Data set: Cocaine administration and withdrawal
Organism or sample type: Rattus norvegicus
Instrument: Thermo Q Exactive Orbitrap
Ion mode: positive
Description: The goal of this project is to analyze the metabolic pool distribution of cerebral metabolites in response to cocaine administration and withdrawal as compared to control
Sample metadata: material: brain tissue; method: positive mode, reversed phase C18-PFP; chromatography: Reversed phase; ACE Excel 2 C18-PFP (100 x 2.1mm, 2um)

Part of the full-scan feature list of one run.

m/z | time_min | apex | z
391.2 | 5.05 | 7.4e4 | 1
389.2 | 5.05 | 6.4e4 | 1
373.3 | 5.05 | 3.7e4 | -
357.2 | 5.05 | 3.6e4 | -
393.3 | 5.05 | 3.5e4 | -
334.0 | 5.06 | 8.3e4 | -
339.3 | 5.06 | 5.0e4 | -
284.1 | 5.07 | 9.9e4 | -
195.9 | 5.07 | 9.4e4 | -
216.2 | 5.07 | 3.8e4 | -
378.1 | 5.07 | 2.8e4 | -
267.2 | 5.07 | 6.2e4 | -
400.4 | 5.07 | 6.1e4 | -
525.3 | 5.07 | 4.6e4 | 1
268.6 | 5.07 | 3.7e4 | -
503.2 | 5.07 | 3.6e4 | 1
401.3 | 5.07 | 3.3e4 | -
368.4 | 5.07 | 2.7e4 | -
519.8 | 5.08 | 8.2e4 | 1
164.3 | 5.08 | 4.9e4 | -
341.2 | 5.08 | 4.2e4 | -
454.1 | 5.08 | 3.7e4 | -
329.4 | 5.08 | 3.7e4 | -
325.0 | 5.09 | 1.1e5 | 1
347.2 | 5.09 | 6.2e4 | -
426.4 | 5.09 | 5.5e4 | -
545.5 | 5.09 | 4.5e4 | 1
523.2 | 5.09 | 3.6e4 | 1
313.3 | 5.09 | 3.1e4 | -
459.4 | 5.09 | 2.8e4 | -
570.2 | 5.09 | 7.7e4 | 1
539.5 | 5.09 | 4.6e4 | -
383.6 | 5.09 | 4.0e4 | -
371.6 | 5.10 | 2.7e4 | -
228.4 | 5.11 | 6.8e4 | -
251.2 | 5.11 | 5.9e4 | -
95.1 | 5.11 | 4.2e4 | -
245.2 | 5.12 | 7.9e4 | -
277.1 | 5.12 | 6.4e4 | -
244.1 | 5.12 | 6.3e4 | -
621.5 | 5.12 | 4.2e4 | 1
282.3 | 5.12 | 3.6e4 | -
243.1 | 5.12 | 5.8e4 | -
265.2 | 5.12 | 5.5e4 | -
276.1 | 5.12 | 3.6e4 | -
621.6 | 5.12 | 3.3e4 | 1
591.4 | 5.12 | 2.9e4 | -
275.0 | 5.12 | 2.7e4 | -
354.1 | 5.13 | 9.6e4 | -
359.4 | 5.13 | 7.8e4 | -
225.1 | 5.13 | 6.3e4 | -
259.2 | 5.13 | 4.3e4 | -
236.2 | 5.13 | 3.7e4 | -
428.4 | 5.13 | 3.6e4 | -
345.2 | 5.13 | 3.5e4 | -
344.0 | 5.13 | 3.5e4 | -
328.3 | 5.13 | 3.1e4 | -
595.3 | 5.13 | 2.9e4 | -
575.3 | 5.13 | 2.7e4 | -
346.3 | 5.14 | 9.5e4 | -
383.0 | 5.14 | 5.8e4 | -
647.1 | 5.14 | 5.1e4 | -
355.2 | 5.14 | 4.0e4 | -
455.9 | 5.14 | 3.4e4 | -
377.2 | 5.14 | 3.3e4 | -
322.3 | 5.14 | 3.2e4 | -
589.9 | 5.14 | 3.0e4 | -
669.3 | 5.14 | 2.9e4 | -
466.2 | 5.15 | 4.8e4 | 1
331.4 | 5.16 | 8.1e4 | -
320.1 | 5.16 | 7.6e4 | -
297.2 | 5.16 | 5.1e4 | -
343.1 | 5.16 | 4.2e4 | -
285.1 | 5.16 | 3.8e4 | -
321.2 | 5.16 | 3.0e4 | -
235.2 | 5.16 | 7.4e4 | -
642.2 | 5.17 | 7.8e4 | 1
674.4 | 5.17 | 3.0e4 | -
341.9 | 5.18 | 9.1e4 | -
95.6 | 5.18 | 8.0e4 | -
425.6 | 5.18 | 4.7e4 | -
431.4 | 5.18 | 4.1e4 | -
617.6 | 5.18 | 3.4e4 | -
440.4 | 5.18 | 3.4e4 | -
679.6 | 5.18 | 3.3e4 | 1
534.8 | 5.18 | 3.3e4 | -
249.2 | 5.18 | 3.2e4 | -
384.1 | 5.18 | 3.1e4 | -
533.8 | 5.18 | 3.0e4 | -
576.7 | 5.18 | 2.7e4 | -
620.9 | 5.18 | 2.7e4 | -
298.1 | 5.18 | 5.1e4 | -
441.0 | 5.18 | 3.6e4 | -
281.2 | 5.19 | 4.6e4 | -
179.2 | 5.19 | 2.7e4 | -
365.2 | 5.20 | 4.8e4 | -
219.2 | 5.20 | 3.4e4 | -
284.1 | 5.21 | 9.5e4 | -
314.2 | 5.21 | 7.9e4 | -
274.1 | 5.21 | 3.0e4 | -
590.2 | 5.21 | 2.7e4 | -
262.1 | 5.21 | 5.8e4 | -
268.3 | 5.21 | 4.6e4 | -
289.1 | 5.23 | 1.1e5 | -
420.1 | 5.23 | 7.1e4 | -
329.2 | 5.23 | 5.4e4 | -
372.2 | 5.23 | 3.6e4 | -
445.2 | 5.23 | 3.4e4 | -
389.0 | 5.23 | 2.6e4 | -
450.0 | 5.23 | 1.1e5 | 1
463.2 | 5.23 | 1.1e5 | 1
492.1 | 5.23 | 8.8e4 | -
392.3 | 5.23 | 5.6e4 | -
429.3 | 5.23 | 4.1e4 | -
465.3 | 5.23 | 3.9e4 | -
421.2 | 5.23 | 3.5e4 | -
423.1 | 5.23 | 3.4e4 | -
406.2 | 5.23 | 3.4e4 | -
422.2 | 5.23 | 3.2e4 | -
367.3 | 5.23 | 2.8e4 | -
650.3 | 5.24 | 2.9e4 | -
272.0 | 5.25 | 8.9e4 | -
646.0 | 5.25 | 5.3e4 | 1
299.3 | 5.25 | 5.1e4 | -
647.4 | 5.25 | 3.4e4 | -
714.2 | 5.25 | 3.1e4 | -
419.2 | 5.25 | 3.0e4 | -
651.4 | 5.25 | 2.9e4 | -
648.4 | 5.25 | 2.7e4 | -
684.1 | 5.25 | 2.7e4 | -
338.1 | 5.25 | 4.2e4 | -
271.2 | 5.25 | 4.0e4 | -
543.4 | 5.25 | 3.5e4 | -
256.2 | 5.25 | 3.5e4 | -
795.5 | 5.25 | 3.0e4 | 1
131.4 | 5.25 | 2.8e4 | -
387.3 | 5.25 | 2.8e4 | -
654.8 | 5.25 | 2.7e4 | -
538.1 | 5.26 | 3.5e4 | -
399.3 | 5.27 | 3.6e4 | -
101.2 | 5.28 | 1.1e5 | -
198.2 | 5.28 | 1.1e5 | -
105.0 | 5.28 | 8.1e4 | -
274.2 | 5.28 | 4.0e4 | -
204.2 | 5.28 | 3.6e4 | -
282.5 | 5.28 | 3.4e4 | -
358.3 | 5.28 | 3.0e4 | -
485.4 | 5.28 | 2.9e4 | -
192.2 | 5.28 | 2.8e4 | -
402.3 | 5.28 | 2.7e4 | -
117.2 | 5.28 | 2.7e4 | -
522.8 | 5.28 | 6.2e4 | 1
234.1 | 5.28 | 4.7e4 | -
345.3 | 5.28 | 3.4e4 | -
157.2 | 5.28 | 3.4e4 | -
619.6 | 5.28 | 3.1e4 | -
612.4 | 5.28 | 2.7e4 | -
340.2 | 5.29 | 3.9e4 | -
621.5 | 5.29 | 2.9e4 | -
369.3 | 5.30 | 3.4e4 | -
308.2 | 5.30 | 3.2e4 | -
433.4 | 5.30 | 2.7e4 | -
273.2 | 5.30 | 4.3e4 | -
898.5 | 5.30 | 4.2e4 | -
264.1 | 5.30 | 3.1e4 | -
665.5 | 5.31 | 5.5e4 | -
718.2 | 5.31 | 5.0e4 | 1
291.1 | 5.31 | 5.0e4 | -
207.2 | 5.31 | 3.7e4 | -
121.9 | 5.31 | 3.6e4 | -
848.4 | 5.31 | 2.7e4 | -
550.8 | 5.32 | 9.7e4 | -
668.1 | 5.32 | 6.3e4 | -
257.0 | 5.32 | 4.9e4 | -
287.2 | 5.32 | 3.5e4 | -
286.1 | 5.32 | 3.1e4 | -
162.1 | 5.32 | 2.8e4 | -
443.4 | 5.32 | 2.8e4 | -
486.1 | 5.32 | 2.8e4 | -
304.2 | 5.33 | 8.3e4 | -
191.2 | 5.33 | 8.2e4 | -
608.3 | 5.33 | 6.8e4 | -
295.2 | 5.33 | 6.6e4 | -
445.4 | 5.33 | 4.3e4 | -
357.4 | 5.33 | 3.9e4 | -
293.2 | 5.33 | 3.9e4 | -
305.1 | 5.33 | 3.8e4 | -
484.4 | 5.33 | 3.6e4 | -
611.4 | 5.33 | 3.6e4 | -
535.8 | 5.33 | 3.0e4 | -
577.5 | 5.33 | 3.0e4 | -
663.5 | 5.33 | 2.9e4 | -
562.1 | 5.33 | 2.9e4 | -
641.8 | 5.33 | 2.8e4 | -
396.3 | 5.33 | 2.8e4 | -
521.5 | 5.33 | 2.8e4 | -
353.2 | 5.33 | 2.7e4 | -
662.4 | 5.33 | 2.7e4 | -
309.3 | 5.33 | 4.4e4 | -
312.3 | 5.33 | 4.2e4 | -
356.2 | 5.33 | 2.7e4 | -
444.1 | 5.34 | 6.0e4 | -
606.2 | 5.34 | 3.0e4 | -
405.4 | 5.35 | 4.9e4 | -
488.2 | 5.35 | 4.6e4 | 1
642.8 | 5.35 | 2.7e4 | -
576.4 | 5.35 | 2.7e4 | -
542.4 | 5.35 | 1.0e5 | 1
255.1 | 5.35 | 8.2e4 | -
534.3 | 5.35 | 7.9e4 | -
237.2 | 5.35 | 7.4e4 | -
500.2 | 5.35 | 4.8e4 | -
228.3 | 5.35 | 4.6e4 | -
532.4 | 5.35 | 3.8e4 | -
238.2 | 5.35 | 3.2e4 | -
470.2 | 5.35 | 3.2e4 | -
229.2 | 5.35 | 3.1e4 | -
629.0 | 5.35 | 3.1e4 | -
584.8 | 5.35 | 2.7e4 | -
244.2 | 5.36 | 1.1e5 | -
535.3 | 5.36 | 1.0e5 | -
245.2 | 5.36 | 9.2e4 | -
564.1 | 5.36 | 8.8e4 | -
497.2 | 5.36 | 8.0e4 | -
517.4 | 5.36 | 6.1e4 | 1
501.3 | 5.36 | 5.5e4 | -
550.1 | 5.36 | 5.2e4 | -
471.5 | 5.36 | 5.0e4 | -
464.4 | 5.36 | 4.9e4 | -
548.0 | 5.36 | 4.8e4 | -
549.2 | 5.36 | 4.8e4 | -
439.6 | 5.36 | 4.7e4 | -
495.4 | 5.36 | 4.4e4 | -
246.2 | 5.36 | 4.4e4 | -
462.0 | 5.36 | 4.0e4 | -
460.9 | 5.36 | 3.0e4 | -
253.2 | 5.36 | 2.6e4 | -
497.3 | 5.37 | 6.6e4 | -
537.3 | 5.37 | 4.3e4 | -
491.4 | 5.37 | 3.6e4 | -
514.4 | 5.37 | 3.3e4 | -
555.5 | 5.37 | 2.7e4 | -
541.4 | 5.37 | 3.7e4 | -
476.3 | 5.38 | 4.1e4 | -
536.2 | 5.38 | 4.1e4 | -
592.6 | 5.38 | 3.0e4 | -
243.1 | 5.38 | 2.8e4 | -
270.8 | 5.39 | 3.1e4 | -
305.3 | 5.39 | 2.6e4 | -
494.4 | 5.40 | 1.1e5 | -
180.3 | 5.40 | 9.0e4 | -
95.9 | 5.40 | 8.7e4 | -
167.1 | 5.40 | 8.2e4 | -
368.2 | 5.40 | 6.2e4 | -
256.8 | 5.40 | 5.3e4 | -
373.4 | 5.40 | 4.3e4 | -
103.3 | 5.40 | 4.3e4 | -
302.1 | 5.40 | 4.0e4 | -
317.4 | 5.40 | 4.0e4 | -
223.2 | 5.40 | 3.9e4 | -
283.2 | 5.40 | 3.8e4 | -
516.5 | 5.40 | 3.4e4 | -
157.2 | 5.40 | 3.3e4 | -
274.9 | 5.40 | 2.7e4 | -
191.2 | 5.40 | 9.2e4 | -
318.2 | 5.40 | 7.6e4 | -
114.2 | 5.40 | 7.3e4 | -
316.1 | 5.40 | 4.8e4 | -
679.6 | 5.40 | 4.8e4 | -
665.5 | 5.40 | 4.5e4 | -
516.2 | 5.40 | 4.1e4 | -
474.2 | 5.40 | 3.9e4 | -
152.2 | 5.40 | 3.7e4 | -
234.1 | 5.40 | 3.2e4 | -
661.3 | 5.40 | 3.2e4 | 1
301.0 | 5.40 | 3.2e4 | -
601.8 | 5.40 | 2.9e4 | -
327.4 | 5.40 | 2.8e4 | -
200.2 | 5.41 | 4.1e4 | -
323.3 | 5.41 | 3.2e4 | -
239.2 | 5.41 | 3.0e4 | -
380.3 | 5.41 | 2.7e4 | -
674.5 | 5.41 | 2.7e4 | -
714.3 | 5.42 | 8.3e4 | 1
683.5 | 5.42 | 5.0e4 | 1
680.9 | 5.42 | 4.4e4 | -
640.5 | 5.42 | 3.5e4 | -
727.4 | 5.42 | 3.4e4 | -
319.2 | 5.42 | 3.3e4 | -
612.3 | 5.42 | 3.3e4 | -
641.4 | 5.42 | 3.2e4 | -
426.2 | 5.42 | 3.0e4 | -
664.4 | 5.42 | 2.9e4 | -
719.6 | 5.42 | 2.9e4 | -
631.4 | 5.42 | 2.8e4 | -
475.3 | 5.42 | 2.7e4 | -
390.2 | 5.42 | 2.7e4 | -
544.4 | 5.42 | 1.1e5 | 1
634.4 | 5.42 | 8.0e4 | 1
546.4 | 5.42 | 7.3e4 | 1
678.5 | 5.42 | 5.3e4 | -
591.4 | 5.42 | 5.2e4 | -
680.1 | 5.42 | 4.8e4 | -
722.4 | 5.42 | 4.4e4 | 1
639.6 | 5.42 | 3.9e4 | -
454.3 | 5.42 | 3.8e4 | -
498.4 | 5.42 | 3.6e4 | -
586.4 | 5.42 | 3.2e4 | -
410.3 | 5.42 | 3.1e4 | -
366.3 | 5.42 | 2.9e4 | -
331.3 | 5.42 | 2.9e4 | -
881.7 | 5.42 | 2.9e4 | -
630.5 | 5.42 | 2.7e4 | -
432.4 | 5.42 | 2.7e4 | -
502.4 | 5.43 | 1.1e5 | -
590.4 | 5.43 | 7.1e4 | -
463.4 | 5.43 | 6.3e4 | -
503.3 | 5.43 | 6.1e4 | -
414.3 | 5.43 | 6.1e4 | -
415.4 | 5.43 | 5.7e4 | -
419.4 | 5.43 | 5.2e4 | 1
459.4 | 5.43 | 5.0e4 | 1
551.5 | 5.43 | 4.9e4 | 1
663.3 | 5.43 | 3.7e4 | -
376.2 | 5.43 | 3.4e4 | -
326.3 | 5.43 | 2.7e4 | -
520.4 | 5.44 | 1.0e5 | -
458.4 | 5.44 | 6.4e4 | -
593.7 | 5.44 | 4.7e4 | -
463.5 | 5.44 | 4.4e4 | -
443.4 | 5.44 | 3.7e4 | -
501.6 | 5.44 | 3.1e4 | -
269.3 | 5.44 | 2.8e4 | -
399.4 | 5.45 | 9.8e4 | 1
500.4 | 5.45 | 5.3e4 | -
461.3 | 5.45 | 2.9e4 | -
264.4 | 5.45 | 8.6e4 | -
605.4 | 5.45 | 7.9e4 | -
273.3 | 5.45 | 5.0e4 | -
290.1 | 5.45 | 4.5e4 | -
377.4 | 5.45 | 3.6e4 | -
398.7 | 5.45 | 3.5e4 | -
559.3 | 5.45 | 2.7e4 | -
272.4 | 5.46 | 1.1e5 | -
607.1 | 5.46 | 1.1e5 | -
569.2 | 5.46 | 6.8e4 | 1
636.3 | 5.46 | 4.7e4 | -
265.2 | 5.46 | 4.6e4 | -
570.4 | 5.46 | 4.3e4 | -
288.8 | 5.46 | 4.1e4 | -
567.2 | 5.46 | 4.0e4 | -
573.3 | 5.46 | 3.5e4 | -
622.2 | 5.46 | 3.1e4 | -
469.4 | 5.46 | 3.1e4 | -
626.5 | 5.46 | 2.9e4 | -
580.2 | 5.46 | 2.8e4 | -
282.5 | 5.47 | 7.4e4 | -
353.3 | 5.47 | 6.9e4 | -
621.2 | 5.47 | 3.0e4 | -
511.7 | 5.47 | 2.9e4 | -
563.3 | 5.47 | 2.8e4 | -
274.4 | 5.47 | 2.7e4 | -
425.4 | 5.49 | 4.0e4 | -
526.3 | 5.49 | 3.2e4 | -
449.4 | 5.49 | 2.9e4 | -
691.9 | 5.49 | 5.8e4 | -
665.4 | 5.49 | 4.6e4 | -
152.2 | 5.49 | 4.2e4 | -
328.3 | 5.49 | 2.9e4 | -
642.2 | 5.50 | 1.1e5 | 1
329.3 | 5.50 | 5.0e4 | -
202.1 | 5.50 | 4.0e4 | -
103.3 | 5.50 | 3.6e4 | -
654.1 | 5.50 | 3.1e4 | -
234.1 | 5.50 | 3.1e4 | -
862.5 | 5.50 | 2.7e4 | -
430.3 | 5.50 | 2.7e4 | -
351.3 | 5.51 | 1.1e5 | 1
288.5 | 5.51 | 4.5e4 | -
518.4 | 5.51 | 4.3e4 | 1
345.4 | 5.51 | 4.2e4 | -
204.2 | 5.51 | 2.8e4 | -
332.1 | 5.52 | 9.8e4 | -
104.3 | 5.52 | 5.8e4 | -
454.3 | 5.52 | 4.9e4 | -
671.6 | 5.52 | 4.4e4 | -
420.2 | 5.52 | 3.9e4 | -
614.3 | 5.52 | 3.7e4 | -
287.3 | 5.52 | 3.5e4 | -
476.2 | 5.52 | 3.2e4 | -
331.1 | 5.52 | 3.1e4 | -
292.2 | 5.52 | 3.1e4 | -
555.3 | 5.52 | 2.7e4 | -
330.2 | 5.52 | 7.5e4 | -
379.4 | 5.52 | 7.4e4 | -
315.1 | 5.52 | 4.8e4 | -
356.3 | 5.52 | 3.7e4 | -
718.4 | 5.52 | 3.4e4 | -
380.3 | 5.52 | 3.4e4 | -
297.3 | 5.52 | 3.3e4 | -
